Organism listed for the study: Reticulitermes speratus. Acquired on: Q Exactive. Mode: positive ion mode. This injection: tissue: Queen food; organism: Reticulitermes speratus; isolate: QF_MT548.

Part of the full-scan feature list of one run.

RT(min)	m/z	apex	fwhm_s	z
53.03	495.7963	2.3e4	18	-
53.06	239.1641	4.8e4	597	-
53.06	313.2734	2.3e4	19	-
53.08	633.9581	1.2e5	23	-
53.08	470.8455	1.1e5	23	1
53.08	378.9779	9.5e4	21	-
53.08	575.9048	5.2e4	21	-
53.08	533.7523	2.9e4	23	-
53.11	287.2431	2.6e4	37	-
53.15	304.1967	8.1e4	13	-
53.15	299.2582	2.8e4	127	-
53.18	251.1642	3.4e4	27	-
53.18	334.2220	2.6e4	245	-
53.20	304.3167	3.5e4	18	-
53.20	293.1750	2.6e4	26	-
53.23	278.1598	2.5e4	79	-
53.23	281.2474	2.4e4	93	-
53.26	456.2203	2.4e4	55	-
53.26	272.2586	2.3e4	23	-
53.28	223.1329	2.4e4	47	-
53.36	262.1653	4.7e4	366	-
53.36	304.2872	3.4e4	15	-
53.39	304.3120	3.5e4	9	-
53.39	226.1591	3.5e4	66	-
53.42	245.1747	5.8e4	430	-
53.42	538.1441	2.6e4	36	-
53.42	271.2056	2.4e4	18	-
53.44	276.1438	2.5e4	129	-
53.47	446.1208	2.5e4	70	-
53.50	267.1592	2.8e4	59	-
53.50	271.1902	2.6e4	70	-
53.58	233.1535	3.3e4	320	-
53.60	304.3182	3.7e4	15	-
53.60	253.1434	3.3e4	69	-
53.60	287.1703	2.3e4	53	-
53.63	338.3420	6.0e4	134	-
53.63	282.2790	2.5e4	94	-
53.68	273.2063	2.4e4	30	-
53.68	230.1387	2.3e4	43	-
53.72	304.1848	4.0e4	20	-
53.72	626.7757	2.3e4	20	-
53.74	570.9078	4.0e4	22	-
53.86	304.2035	4.0e4	17	-
53.86	265.1432	3.2e4	94	-
53.86	304.2869	2.6e4	38	-
53.89	284.2951	3.7e4	13	-
53.99	461.9810	2.8e4	91	-
53.99	746.5628	2.3e4	183	-
54.02	304.2769	6.4e4	605	-
54.02	482.4054	4.3e4	153	-
54.02	225.1848	2.3e4	95	-
54.05	350.3267	2.7e4	129	-
54.05	274.1650	2.6e4	399	-
54.05	304.3228	2.4e4	30	-
54.13	550.8752	5.8e4	90	-
54.13	466.8504	3.3e4	15	-
54.13	392.9939	2.3e4	66	-
54.17	616.9135	2.3e4	69	-
54.20	535.8253	3.0e4	33	-
54.25	304.3075	8.8e4	12	-
54.25	271.2267	3.5e4	190	-
54.25	241.1434	2.7e4	31	-
54.27	251.1278	5.7e4	367	-
54.27	634.9608	3.4e4	31	-
54.27	686.8340	2.5e4	41	-
54.30	763.2187	3.0e4	76	-
54.33	615.9120	7.5e4	16	-
54.33	468.8456	7.0e4	100	-
54.33	467.8486	4.4e4	21	-
54.33	494.7496	3.8e4	11	-
54.33	511.8473	3.5e4	28	-
54.33	446.0070	2.9e4	91	-
54.33	285.2428	2.7e4	75	-
54.33	263.0538	2.5e4	18	-
54.37	531.8533	5.3e4	98	-
54.37	570.9084	4.6e4	28	-
54.37	572.9082	4.3e4	55	-
54.37	532.8989	4.2e4	40	-
54.37	427.8147	3.8e4	25	-
54.37	509.8484	3.3e4	18	-
54.37	541.9471	2.6e4	51	-
54.40	369.1255	3.3e4	11	-
54.43	342.2637	3.1e4	36	-
54.43	235.1371	3.1e4	40	-
54.43	288.1804	2.8e4	107	-
54.46	235.1905	6.9e4	689	-
54.46	305.2359	3.6e4	63	-
54.46	287.1755	2.4e4	21	-
54.50	535.7523	2.6e4	28	-
54.53	304.1978	9.8e4	23	-
54.53	245.1383	3.3e4	76	-
54.53	243.0427	2.6e4	21	-
54.56	343.2842	7.8e4	1231	1
54.56	420.9889	3.3e4	39	-
54.56	363.1724	2.7e4	78	-
54.56	495.7963	2.4e4	50	-
54.59	379.0134	1.3e5	16	1
54.59	378.9779	7.8e4	29	-
54.59	575.9045	6.6e4	90	-
54.59	251.2003	6.3e4	761	-
